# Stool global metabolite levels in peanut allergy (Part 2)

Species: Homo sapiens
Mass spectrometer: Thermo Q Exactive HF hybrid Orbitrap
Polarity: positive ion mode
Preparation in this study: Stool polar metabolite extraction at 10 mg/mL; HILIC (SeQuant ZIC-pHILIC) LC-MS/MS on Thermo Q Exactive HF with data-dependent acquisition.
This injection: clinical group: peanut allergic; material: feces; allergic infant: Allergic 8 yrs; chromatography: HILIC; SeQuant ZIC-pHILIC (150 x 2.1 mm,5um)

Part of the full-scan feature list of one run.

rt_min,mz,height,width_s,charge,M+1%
4.07,100.040,4.1e5,16,-,-
4.07,211.108,3.9e5,21,-,-
4.07,168.113,3.6e5,7,-,-
4.07,183.114,2.9e5,12,-,-
4.07,196.097,2.2e5,21,-,-
4.07,148.076,1.9e5,12,-,-
4.07,309.085,1.8e5,46,-,-
4.07,284.150,1.3e5,25,-,-
4.07,201.123,1.3e5,25,-,-
4.07,269.148,1.2e5,8,-,-
4.09,228.124,7.4e5,32,-,-
4.09,239.140,7.3e5,22,-,-
4.09,273.182,7.0e5,19,1,11
4.09,210.112,6.3e5,26,-,-
4.09,354.302,4.0e5,26,1,21
4.09,168.123,3.6e5,23,-,-
4.09,151.097,3.3e5,8,-,-
4.09,216.123,3.1e5,21,-,-
4.09,181.097,2.9e5,12,-,-
4.09,240.124,2.4e5,38,-,-
4.09,148.076,2.4e5,18,-,-
4.09,112.087,2.4e5,20,-,-
4.09,218.158,2.0e5,15,-,-
4.09,259.164,1.9e5,15,-,-
4.09,190.107,1.8e5,8,-,-
4.09,403.281,1.6e5,5,-,-
4.09,98.060,1.6e5,9,-,-
4.09,236.103,1.4e5,17,-,-
4.09,297.146,1.4e5,16,-,-
4.11,122.058,3.0e5,13,-,-
4.11,199.093,3.0e5,13,-,-
4.11,263.138,1.9e5,5,-,-
4.11,233.095,1.7e5,16,-,-
4.11,254.138,1.5e5,15,-,-
4.13,110.061,2.9e5,12,-,-
4.13,100.296,2.0e5,11,-,-
4.15,295.164,3.1e5,54,-,-
4.15,72.082,2.2e5,34,-,-
4.15,145.106,2.1e5,5,-,-
4.15,99.857,2.1e5,18,-,-
